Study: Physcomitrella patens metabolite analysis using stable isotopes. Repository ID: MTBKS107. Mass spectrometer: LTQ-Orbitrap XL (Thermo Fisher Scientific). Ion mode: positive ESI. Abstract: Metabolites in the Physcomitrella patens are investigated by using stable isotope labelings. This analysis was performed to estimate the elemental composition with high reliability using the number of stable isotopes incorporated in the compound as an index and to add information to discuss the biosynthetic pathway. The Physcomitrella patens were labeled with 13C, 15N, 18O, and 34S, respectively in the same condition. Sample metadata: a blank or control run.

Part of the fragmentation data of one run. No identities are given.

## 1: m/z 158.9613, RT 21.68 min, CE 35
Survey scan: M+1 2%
97.0260 , 100 / 115.1208 , 18 / 116.9893 , 14 / 118.0949 , 10 / 128.9923 , 9

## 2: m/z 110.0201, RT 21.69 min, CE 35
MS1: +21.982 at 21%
89.7212 , 100 / 98.3556 , 20

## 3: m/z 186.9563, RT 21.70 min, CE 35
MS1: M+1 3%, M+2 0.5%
97.0485 , 18 / 115.0199 , 29 / 125.0334 , 24 / 129.0001 , 8 / 142.9878 , 19 / 145.9499 , 100 / 147.0925 , 4 / 163.9792 , 10

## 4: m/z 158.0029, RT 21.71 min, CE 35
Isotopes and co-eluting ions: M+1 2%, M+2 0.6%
107.0334 , 28 / 117.0696 , 100

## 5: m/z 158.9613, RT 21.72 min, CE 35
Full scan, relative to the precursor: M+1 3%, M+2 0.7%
97.0141 , 100 / 115.0906 , 19 / 117.0507 , 13 / 118.0670 , 10 / 128.9815 , 7

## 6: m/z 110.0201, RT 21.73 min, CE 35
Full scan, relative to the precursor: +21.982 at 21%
57.0863 , 44 / 82.0808 , 66 / 95.0532 , 100 / 108.0909 , 47

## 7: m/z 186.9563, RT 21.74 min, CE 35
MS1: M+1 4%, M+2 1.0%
97.0214 , 17 / 115.0344 , 28 / 125.0142 , 23 / 129.0080 , 8 / 142.1535 , 4 / 143.0033 , 18 / 145.9607 , 100 / 147.0638 , 4 / 163.9164 , 9 / 168.9259 , 4

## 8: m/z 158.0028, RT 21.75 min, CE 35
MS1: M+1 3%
107.0358 , 27 / 117.0597 , 100

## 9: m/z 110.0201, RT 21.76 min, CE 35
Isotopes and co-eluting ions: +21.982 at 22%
89.6382 , 100 / 98.4171 , 25

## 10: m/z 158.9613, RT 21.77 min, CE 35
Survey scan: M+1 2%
97.0513 , 100 / 115.0201 , 16 / 117.0537 , 11 / 118.0473 , 9 / 129.0193 , 9

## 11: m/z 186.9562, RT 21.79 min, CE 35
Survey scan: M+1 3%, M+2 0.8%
97.0590 , 18 / 115.0364 , 28 / 125.0270 , 23 / 129.0186 , 10 / 143.0457 , 21 / 146.0054 , 100 / 163.8929 , 9

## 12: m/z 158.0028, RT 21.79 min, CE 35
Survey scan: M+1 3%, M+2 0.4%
107.0221 , 27 / 117.0227 , 100

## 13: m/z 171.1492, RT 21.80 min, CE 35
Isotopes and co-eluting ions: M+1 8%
73.0976 , 21 / 77.0889 , 17 / 108.8609 , 9 / 125.1434 , 9 / 130.1020 , 43 / 135.1521 , 12 / 136.1426 , 6 / 143.1457 , 21 / 153.1713 , 100 / 154.1026 , 13

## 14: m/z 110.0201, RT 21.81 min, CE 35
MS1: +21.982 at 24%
89.6145 , 100 / 98.4427 , 31

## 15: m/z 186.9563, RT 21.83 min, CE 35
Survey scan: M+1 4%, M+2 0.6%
97.0569 , 17 / 115.0499 , 27 / 125.0010 , 24 / 129.0210 , 9 / 143.0072 , 19 / 145.9688 , 100 / 147.0591 , 5 / 163.9805 , 8 / 169.0859 , 4

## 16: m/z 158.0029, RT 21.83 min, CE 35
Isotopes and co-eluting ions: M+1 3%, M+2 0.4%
107.0381 , 27 / 117.0733 , 100

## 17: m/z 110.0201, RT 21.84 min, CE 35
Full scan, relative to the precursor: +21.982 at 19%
89.5815 , 100 / 98.3966 , 34

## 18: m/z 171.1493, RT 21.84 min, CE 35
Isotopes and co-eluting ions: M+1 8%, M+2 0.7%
101.0792 , 10 / 129.0655 , 14 / 130.1289 , 61 / 135.1409 , 14 / 143.0741 , 19 / 153.1222 , 100 / 154.1444 , 17

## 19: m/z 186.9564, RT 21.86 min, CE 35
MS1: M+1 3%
97.0549 , 17 / 115.0203 , 26 / 124.9841 , 22 / 128.9947 , 8 / 143.0144 , 20 / 146.0006 , 100 / 163.9200 , 9 / 169.1846 , 4

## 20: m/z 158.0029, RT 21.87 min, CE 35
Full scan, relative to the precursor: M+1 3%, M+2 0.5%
107.0445 , 27 / 117.0098 , 100

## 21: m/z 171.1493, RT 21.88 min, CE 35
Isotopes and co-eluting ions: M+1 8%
115.1405 , 5 / 127.0615 , 4 / 129.1290 , 9 / 130.0868 , 57 / 136.0392 , 5 / 151.1829 , 6 / 153.1644 , 100 / 153.9917 , 12

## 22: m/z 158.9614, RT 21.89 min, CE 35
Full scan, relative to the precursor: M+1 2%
97.0409 , 100 / 115.0124 , 19 / 117.0547 , 9 / 117.9773 , 8 / 129.0142 , 7

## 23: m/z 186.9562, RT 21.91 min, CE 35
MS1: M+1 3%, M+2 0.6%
97.0462 , 18 / 125.0029 , 24 / 129.0026 , 9 / 143.0412 , 21 / 146.0035 , 100 / 146.9756 , 5 / 163.9282 , 8

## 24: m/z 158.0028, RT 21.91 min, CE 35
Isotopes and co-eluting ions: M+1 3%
107.0697 , 29 / 117.0100 , 100

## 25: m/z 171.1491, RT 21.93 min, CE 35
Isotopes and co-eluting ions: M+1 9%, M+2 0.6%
89.1152 , 100 / 153.0535 , 7

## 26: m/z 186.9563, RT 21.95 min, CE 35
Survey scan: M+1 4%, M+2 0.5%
97.0706 , 16 / 114.9924 , 26 / 125.0130 , 22 / 128.9998 , 8 / 143.0457 , 19 / 145.9597 , 100 / 147.0940 , 4 / 163.9413 , 9

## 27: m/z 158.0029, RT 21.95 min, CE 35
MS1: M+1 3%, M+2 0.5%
107.1254 , 28 / 117.0661 , 100

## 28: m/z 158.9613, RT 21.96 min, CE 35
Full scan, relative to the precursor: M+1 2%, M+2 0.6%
97.0394 , 100 / 107.0448 , 5 / 114.9734 , 19 / 117.0470 , 14 / 118.0244 , 9 / 129.0414 , 8

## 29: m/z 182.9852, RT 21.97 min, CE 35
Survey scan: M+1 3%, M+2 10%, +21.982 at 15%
139.0401 , 6 / 142.0120 , 100

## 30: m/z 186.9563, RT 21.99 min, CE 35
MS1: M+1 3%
97.1003 , 18 / 115.0074 , 28 / 125.0461 , 24 / 128.9797 , 10 / 143.0396 , 18 / 145.9699 , 100 / 147.0660 , 4 / 163.9413 , 10

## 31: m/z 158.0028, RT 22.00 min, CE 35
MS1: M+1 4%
107.0559 , 29 / 117.0831 , 100

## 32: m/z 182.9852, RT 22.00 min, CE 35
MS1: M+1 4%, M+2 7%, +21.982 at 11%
139.0409 , 8 / 141.9938 , 100

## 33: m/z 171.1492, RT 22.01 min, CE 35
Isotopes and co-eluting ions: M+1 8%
77.0301 , 23 / 95.0554 , 7 / 109.0023 , 9 / 125.1141 , 14 / 129.9965 , 94 / 135.0658 , 11 / 143.0691 , 39 / 150.0212 , 12 / 153.1220 , 100 / 154.0894 , 11

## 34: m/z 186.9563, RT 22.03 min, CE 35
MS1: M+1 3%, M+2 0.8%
97.0299 , 17 / 115.0083 , 29 / 125.0093 , 23 / 129.0701 , 9 / 143.0424 , 20 / 145.9646 , 100 / 146.9802 , 4 / 163.8734 , 9 / 169.0991 , 5

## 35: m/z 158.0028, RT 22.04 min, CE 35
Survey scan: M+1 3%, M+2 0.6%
107.0052 , 29 / 117.0600 , 100

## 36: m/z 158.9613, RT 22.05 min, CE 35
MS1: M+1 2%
97.0701 , 100 / 107.1437 , 4 / 114.9681 , 18 / 117.0358 , 13 / 118.0289 , 10 / 129.0328 , 8

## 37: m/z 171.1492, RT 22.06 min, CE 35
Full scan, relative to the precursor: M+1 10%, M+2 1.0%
95.0281 , 6 / 130.0759 , 99 / 139.1049 , 5 / 148.1244 , 9 / 153.1128 , 100 / 154.1293 , 5 / 159.0526 , 4

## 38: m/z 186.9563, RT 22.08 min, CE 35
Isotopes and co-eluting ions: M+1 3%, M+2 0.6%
97.0785 , 18 / 114.9715 , 30 / 124.9970 , 24 / 128.9471 , 9 / 143.0508 , 19 / 145.9857 , 100 / 146.9328 , 4 / 163.8988 , 9

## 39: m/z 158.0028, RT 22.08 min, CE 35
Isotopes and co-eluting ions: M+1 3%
107.0637 , 31 / 117.0179 , 100

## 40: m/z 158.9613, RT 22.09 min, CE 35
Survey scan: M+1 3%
97.0326 , 100 / 107.0208 , 5 / 114.9868 , 20 / 117.0429 , 16 / 118.0548 , 8 / 129.0154 , 9

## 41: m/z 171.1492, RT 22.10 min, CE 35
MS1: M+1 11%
125.0567 , 8 / 127.0308 , 9 / 129.1494 , 17 / 130.1342 , 65 / 143.1030 , 25 / 150.1350 , 7 / 153.0685 , 100

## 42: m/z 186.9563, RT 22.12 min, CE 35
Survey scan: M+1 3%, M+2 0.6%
97.0284 , 15 / 115.0213 , 28 / 124.9904 , 24 / 128.9889 , 9 / 143.0227 , 19 / 145.9854 , 100 / 147.0667 , 5 / 163.9370 , 9

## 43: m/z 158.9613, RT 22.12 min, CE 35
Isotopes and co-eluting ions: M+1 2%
97.0255 , 100 / 114.9506 , 20 / 117.0205 , 11 / 118.0195 , 9 / 128.9508 , 7

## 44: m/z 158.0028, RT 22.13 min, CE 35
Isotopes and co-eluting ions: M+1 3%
107.0543 , 29 / 117.0427 , 100

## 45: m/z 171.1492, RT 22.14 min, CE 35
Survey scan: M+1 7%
107.1351 , 11 / 111.1360 , 5 / 127.1590 , 6 / 129.1645 , 15 / 130.0752 , 100 / 142.9308 , 24 / 147.9988 , 5 / 150.0722 , 11 / 153.1543 , 76

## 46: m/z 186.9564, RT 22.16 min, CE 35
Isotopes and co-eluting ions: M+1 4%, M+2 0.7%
97.0645 , 18 / 114.9966 , 29 / 124.9998 , 26 / 129.0617 , 9 / 143.0320 , 20 / 145.9578 , 100 / 147.0223 , 5 / 163.9108 , 9

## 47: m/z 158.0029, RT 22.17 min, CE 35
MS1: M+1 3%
107.0173 , 29 / 117.0826 , 100

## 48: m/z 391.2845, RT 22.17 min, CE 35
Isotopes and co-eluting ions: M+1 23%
149.0903 , 100 / 167.0462 , 19 / 278.9413 , 34

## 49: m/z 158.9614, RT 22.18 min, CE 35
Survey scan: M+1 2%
97.0157 , 100 / 107.1312 , 5 / 114.9697 , 19 / 117.0475 , 14 / 118.0256 , 9 / 129.0687 , 9

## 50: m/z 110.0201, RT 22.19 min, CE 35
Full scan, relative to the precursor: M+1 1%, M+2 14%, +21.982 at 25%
89.7645 , 100 / 98.3935 , 19

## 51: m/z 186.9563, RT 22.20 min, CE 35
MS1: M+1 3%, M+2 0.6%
97.1140 , 17 / 115.0020 , 29 / 125.0399 , 23 / 129.0105 , 8 / 143.0369 , 19 / 145.9829 , 100 / 163.9180 , 8 / 169.2087 , 4

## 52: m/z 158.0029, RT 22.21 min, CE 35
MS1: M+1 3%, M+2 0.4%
107.0685 , 29 / 117.0091 , 100

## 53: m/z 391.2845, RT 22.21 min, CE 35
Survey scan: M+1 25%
149.1281 , 100 / 167.0827 , 23 / 260.2021 , 10 / 278.8741 , 31

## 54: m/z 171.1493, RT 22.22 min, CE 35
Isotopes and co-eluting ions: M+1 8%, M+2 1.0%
73.1004 , 18 / 115.1218 , 8 / 125.0708 , 13 / 127.0960 , 8 / 129.0973 , 21 / 130.1304 , 71 / 135.1679 , 28 / 150.1160 , 7 / 153.1571 , 100 / 156.0560 , 10

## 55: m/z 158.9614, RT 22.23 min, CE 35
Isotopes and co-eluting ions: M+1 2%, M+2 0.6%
97.0451 , 100 / 115.1055 , 18 / 117.0704 , 9 / 118.0715 , 8 / 129.0760 , 7

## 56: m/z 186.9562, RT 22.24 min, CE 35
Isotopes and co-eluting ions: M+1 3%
97.0445 , 16 / 115.0448 , 29 / 125.0030 , 23 / 129.0289 , 9 / 143.0528 , 19 / 145.9760 , 100 / 163.9052 , 11 / 169.2064 , 4

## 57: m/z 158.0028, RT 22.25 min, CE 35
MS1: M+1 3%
107.0585 , 27 / 117.0513 , 100

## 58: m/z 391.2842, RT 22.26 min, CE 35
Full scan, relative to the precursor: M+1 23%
149.0865 , 100 / 167.1011 , 20 / 278.9434 , 35

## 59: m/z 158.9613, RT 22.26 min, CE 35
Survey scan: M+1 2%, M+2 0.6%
97.0437 , 100 / 115.0830 , 17 / 117.0626 , 11 / 118.0261 , 9 / 128.9955 , 9

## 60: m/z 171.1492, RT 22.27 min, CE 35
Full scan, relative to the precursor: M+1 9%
130.1562 , 92 / 135.1585 , 13 / 143.0657 , 40 / 150.1195 , 6 / 151.1508 , 4 / 153.2005 , 100 / 155.9052 , 4 / 158.8308 , 9

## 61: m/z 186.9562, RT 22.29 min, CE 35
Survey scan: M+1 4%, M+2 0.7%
97.0982 , 17 / 115.0012 , 29 / 124.9977 , 23 / 129.0569 , 9 / 142.1595 , 4 / 142.9941 , 17 / 145.9675 , 100 / 146.9853 , 4 / 163.9535 , 9 / 169.1026 , 5

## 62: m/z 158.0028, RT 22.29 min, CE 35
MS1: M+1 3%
107.0352 , 29 / 117.0057 , 100

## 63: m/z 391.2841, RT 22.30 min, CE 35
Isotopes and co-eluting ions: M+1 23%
149.1295 , 100 / 167.0241 , 20 / 278.8184 , 31

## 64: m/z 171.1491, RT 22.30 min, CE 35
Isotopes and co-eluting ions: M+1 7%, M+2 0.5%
93.0982 , 10 / 111.0677 , 21 / 129.1295 , 21 / 130.0166 , 75 / 135.1423 , 13 / 148.1752 , 5 / 153.1721 , 100

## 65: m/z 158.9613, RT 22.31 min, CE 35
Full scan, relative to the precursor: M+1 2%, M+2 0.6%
97.0030 , 100 / 107.0117 , 6 / 115.0848 , 17 / 117.0476 , 17 / 118.0539 , 10 / 129.0592 , 8

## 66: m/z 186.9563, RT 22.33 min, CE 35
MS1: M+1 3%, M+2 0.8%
97.0255 , 18 / 115.0437 , 28 / 124.9878 , 24 / 129.0239 , 9 / 143.0103 , 21 / 145.9776 , 100 / 147.0524 , 5 / 163.8687 , 9 / 169.1225 , 5

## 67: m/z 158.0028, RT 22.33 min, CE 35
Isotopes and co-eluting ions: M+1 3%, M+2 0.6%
107.0525 , 26 / 117.0185 , 100

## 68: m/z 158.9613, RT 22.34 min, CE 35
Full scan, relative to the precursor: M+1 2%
97.0735 , 100 / 114.9559 , 18 / 117.0808 , 14 / 117.9801 , 9 / 128.9774 , 7

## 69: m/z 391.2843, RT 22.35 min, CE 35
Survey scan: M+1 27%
149.0315 , 100 / 167.0399 , 23 / 278.8748 , 32

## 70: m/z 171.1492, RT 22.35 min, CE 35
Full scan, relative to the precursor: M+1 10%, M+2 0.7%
91.1105 , 14 / 109.1401 , 20 / 111.1487 , 18 / 113.1402 , 9 / 130.0462 , 97 / 143.0960 , 45 / 148.1754 , 20 / 153.0921 , 100 / 154.1800 , 6 / 162.0626 , 10

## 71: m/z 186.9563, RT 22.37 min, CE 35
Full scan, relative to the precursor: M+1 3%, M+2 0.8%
97.0392 , 17 / 115.0352 , 29 / 124.9962 , 23 / 128.9935 , 9 / 143.0111 , 19 / 145.9705 , 100 / 147.0663 , 4 / 163.9380 , 9

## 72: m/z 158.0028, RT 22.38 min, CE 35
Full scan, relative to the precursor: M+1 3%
107.0765 , 29 / 117.0219 , 100

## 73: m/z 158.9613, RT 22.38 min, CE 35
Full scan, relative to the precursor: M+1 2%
97.0325 , 100 / 107.1091 , 5 / 115.0990 , 18 / 117.0307 , 16 / 118.1001 , 9 / 129.0565 , 8

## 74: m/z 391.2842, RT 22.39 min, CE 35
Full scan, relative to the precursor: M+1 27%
149.0800 , 100 / 167.0687 , 24 / 279.0227 , 28

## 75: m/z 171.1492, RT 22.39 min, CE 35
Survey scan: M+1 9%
99.0282 , 4 / 109.1026 , 19 / 112.9940 , 10 / 125.0725 , 20 / 129.0917 , 21 / 130.1656 , 100 / 141.1733 , 5 / 143.1712 , 27 / 149.9429 , 18 / 161.9331 , 8

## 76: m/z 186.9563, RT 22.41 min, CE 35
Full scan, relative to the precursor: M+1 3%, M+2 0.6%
97.0369 , 17 / 115.0178 , 28 / 124.9877 , 25 / 128.9841 , 9 / 142.1487 , 4 / 143.0289 , 19 / 145.9286 , 100 / 147.0155 , 5 / 163.8516 , 10

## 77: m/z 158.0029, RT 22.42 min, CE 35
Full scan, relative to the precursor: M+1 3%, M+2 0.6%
107.0562 , 27 / 117.0379 , 100

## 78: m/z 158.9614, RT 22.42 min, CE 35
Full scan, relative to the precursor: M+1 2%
97.0510 , 100 / 114.9732 , 21 / 116.9944 , 13 / 118.0843 , 11 / 129.0379 , 8

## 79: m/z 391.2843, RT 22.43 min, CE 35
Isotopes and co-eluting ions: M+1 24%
149.0821 , 100 / 167.0128 , 23 / 260.2553 , 5 / 278.2681 , 5 / 279.0789 , 25

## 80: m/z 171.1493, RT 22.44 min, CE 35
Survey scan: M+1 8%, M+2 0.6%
72.0746 , 16 / 89.1176 , 100 / 130.0965 , 6 / 153.1715 , 7

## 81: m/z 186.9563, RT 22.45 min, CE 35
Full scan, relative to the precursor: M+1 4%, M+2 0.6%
97.0690 , 18 / 114.9722 , 31 / 125.0203 , 23 / 128.9652 , 9 / 142.9945 , 19 / 145.9414 , 100 / 146.9665 , 4 / 163.9261 , 9 / 169.0819 , 5

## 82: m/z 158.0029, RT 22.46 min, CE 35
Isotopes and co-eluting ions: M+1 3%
107.0799 , 27 / 117.0484 , 100

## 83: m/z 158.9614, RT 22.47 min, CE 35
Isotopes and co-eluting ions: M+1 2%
97.0295 , 100 / 107.1338 , 6 / 115.0050 , 17 / 117.0811 , 18 / 118.0180 , 9 / 128.9588 , 9

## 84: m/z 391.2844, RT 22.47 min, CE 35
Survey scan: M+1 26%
149.0719 , 100 / 167.0540 , 21 / 260.3130 , 11 / 278.9720 , 28

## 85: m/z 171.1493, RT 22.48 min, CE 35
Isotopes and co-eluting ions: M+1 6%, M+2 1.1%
125.0678 , 16 / 129.1341 , 6 / 130.0104 , 96 / 134.8791 , 9 / 139.1344 , 9 / 141.1535 , 7 / 147.9304 , 5 / 153.1590 , 100 / 158.9514 , 7 / 161.2079 , 6

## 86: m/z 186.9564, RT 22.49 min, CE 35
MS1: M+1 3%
97.0354 , 17 / 114.9815 , 29 / 125.0393 , 23 / 128.9676 , 9 / 142.1800 , 4 / 143.0096 , 20 / 145.9608 , 100 / 147.0224 , 5 / 163.9167 , 9 / 169.0906 , 5

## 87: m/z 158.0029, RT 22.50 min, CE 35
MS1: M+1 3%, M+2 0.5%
107.0449 , 29 / 117.0521 , 100

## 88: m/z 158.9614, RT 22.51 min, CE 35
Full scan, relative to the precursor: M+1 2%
97.0748 , 100 / 107.0404 , 4 / 114.9835 , 18 / 117.0860 , 18 / 118.0077 , 9 / 129.0154 , 7

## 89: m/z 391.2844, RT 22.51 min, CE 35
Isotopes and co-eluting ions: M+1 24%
149.1076 , 100 / 167.0282 , 27 / 278.9407 , 34

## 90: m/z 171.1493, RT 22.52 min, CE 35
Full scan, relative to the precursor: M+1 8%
89.1094 , 100 / 130.1508 , 6

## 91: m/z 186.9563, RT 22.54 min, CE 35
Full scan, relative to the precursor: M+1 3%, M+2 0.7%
97.1011 , 18 / 115.0221 , 27 / 125.0604 , 22 / 129.0026 , 8 / 143.0453 , 18 / 145.9766 , 100 / 146.9871 , 4 / 163.8660 , 8 / 169.1949 , 5

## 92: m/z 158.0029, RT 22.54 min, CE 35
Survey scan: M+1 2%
107.1452 , 29 / 117.0005 , 100

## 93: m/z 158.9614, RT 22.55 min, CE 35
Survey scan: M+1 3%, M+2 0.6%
97.0321 , 100 / 107.0342 , 5 / 114.9593 , 19 / 117.0606 , 17 / 118.0880 , 10 / 128.9814 , 8

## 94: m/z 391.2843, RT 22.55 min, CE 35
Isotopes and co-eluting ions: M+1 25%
149.0297 , 100 / 166.9972 , 27 / 260.2748 , 9 / 278.9447 , 30

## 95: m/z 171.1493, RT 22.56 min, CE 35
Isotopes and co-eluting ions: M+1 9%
89.9797 , 7 / 125.0759 , 19 / 129.1061 , 17 / 130.1549 , 70 / 135.1312 , 10 / 143.1599 , 38 / 150.1539 , 21 / 153.1833 , 100 / 155.9598 , 14 / 164.1359 , 5

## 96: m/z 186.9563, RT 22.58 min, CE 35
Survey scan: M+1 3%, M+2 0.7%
115.0236 , 28 / 125.0089 , 23 / 129.0398 , 10 / 143.0269 , 19 / 145.9874 , 100 / 163.9146 , 9 / 169.0964 , 5

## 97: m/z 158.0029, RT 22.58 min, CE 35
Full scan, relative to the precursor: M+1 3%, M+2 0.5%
107.0257 , 27 / 116.9888 , 100

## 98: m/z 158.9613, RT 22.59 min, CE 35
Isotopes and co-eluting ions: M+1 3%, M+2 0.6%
97.0451 , 100 / 107.0649 , 4 / 115.1195 , 16 / 117.0194 , 14 / 118.0184 , 9 / 129.0547 , 8

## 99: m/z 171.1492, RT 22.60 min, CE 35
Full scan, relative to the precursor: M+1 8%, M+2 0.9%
72.0807 , 14 / 89.1166 , 100

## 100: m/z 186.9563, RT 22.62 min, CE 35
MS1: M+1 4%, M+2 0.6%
97.0786 , 17 / 115.0014 , 27 / 124.9982 , 23 / 129.0348 , 8 / 143.0450 , 19 / 145.9845 , 100 / 147.0170 , 4 / 163.8952 , 8 / 169.1235 , 6

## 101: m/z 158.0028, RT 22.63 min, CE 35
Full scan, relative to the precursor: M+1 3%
107.1196 , 29 / 117.0556 , 100

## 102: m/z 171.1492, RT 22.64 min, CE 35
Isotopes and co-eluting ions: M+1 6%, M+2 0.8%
73.1001 , 28 / 109.0940 , 10 / 111.1317 , 9 / 130.1312 , 86 / 138.9442 , 8 / 141.1705 , 8 / 143.1590 , 36 / 147.8815 , 7 / 153.1715 , 100 / 161.9362 , 11

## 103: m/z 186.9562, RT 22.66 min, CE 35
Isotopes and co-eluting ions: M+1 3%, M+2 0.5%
97.0242 , 17 / 115.0173 , 26 / 125.0221 , 23 / 129.0144 , 9 / 143.0504 , 20 / 145.9837 , 100 / 147.0090 , 4 / 163.9080 , 9 / 169.1270 , 5

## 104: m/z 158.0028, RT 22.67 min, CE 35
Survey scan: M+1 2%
107.0618 , 28 / 117.0265 , 100

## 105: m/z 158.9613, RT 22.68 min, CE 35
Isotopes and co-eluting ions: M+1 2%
97.0228 , 100 / 107.1248 , 5 / 114.9835 , 19 / 117.0255 , 18 / 118.0276 , 9 / 128.9961 , 8

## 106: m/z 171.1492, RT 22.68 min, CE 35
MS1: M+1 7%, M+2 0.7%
93.1282 , 10 / 97.0830 , 5 / 101.0450 , 13 / 109.1309 , 7 / 112.9254 , 10 / 125.1425 , 10 / 130.1510 , 95 / 141.0825 , 9 / 153.1735 , 100 / 159.1444 , 12

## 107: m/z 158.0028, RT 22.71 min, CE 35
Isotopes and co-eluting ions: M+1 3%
107.0165 , 28 / 116.9903 , 100

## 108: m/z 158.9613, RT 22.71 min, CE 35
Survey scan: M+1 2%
97.0161 , 100 / 115.0832 , 16 / 117.0585 , 20 / 118.0806 , 10 / 129.0351 , 6

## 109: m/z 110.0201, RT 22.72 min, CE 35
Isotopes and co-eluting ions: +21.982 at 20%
89.7282 , 100 / 98.3972 , 20

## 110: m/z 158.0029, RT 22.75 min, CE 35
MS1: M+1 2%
107.0509 , 27 / 117.0455 , 100

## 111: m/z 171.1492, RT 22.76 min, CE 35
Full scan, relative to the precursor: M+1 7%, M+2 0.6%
101.0965 , 18 / 111.0917 , 9 / 113.0558 , 5 / 126.1252 , 4 / 127.0442 , 9 / 129.0527 , 32 / 130.0454 , 82 / 135.0648 , 20 / 153.1775 , 100

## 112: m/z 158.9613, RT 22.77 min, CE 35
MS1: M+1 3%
97.0340 , 100 / 115.0899 , 16 / 117.0477 , 12 / 118.0209 , 10 / 129.0402 , 9

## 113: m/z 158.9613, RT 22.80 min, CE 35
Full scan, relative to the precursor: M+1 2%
97.0452 , 100 / 107.1223 , 6 / 115.1045 , 19 / 117.0225 , 19 / 118.0779 , 11 / 129.0904 , 8

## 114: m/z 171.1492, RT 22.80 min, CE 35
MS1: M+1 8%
89.1199 , 100 / 153.1735 , 5

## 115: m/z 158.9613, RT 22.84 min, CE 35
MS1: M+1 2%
97.0128 , 100 / 107.0260 , 4 / 114.9357 , 18 / 117.0183 , 15 / 118.0760 , 10 / 129.0567 , 9

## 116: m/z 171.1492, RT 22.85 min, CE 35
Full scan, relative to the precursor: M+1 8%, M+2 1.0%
83.0755 , 7 / 100.9726 , 13 / 111.1360 , 17 / 115.0943 , 8 / 126.9025 , 9 / 130.0815 , 91 / 139.1842 , 12 / 143.0495 , 24 / 147.8567 , 12 / 153.1740 , 100

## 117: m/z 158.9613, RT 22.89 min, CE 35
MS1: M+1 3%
96.9959 , 100 / 114.9930 , 21 / 117.0631 , 15 / 118.0636 , 10 / 128.9874 , 8

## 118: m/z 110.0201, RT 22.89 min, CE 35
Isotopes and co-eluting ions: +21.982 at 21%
82.1157 , 100 / 105.0081 , 59 / 105.9002 , 84
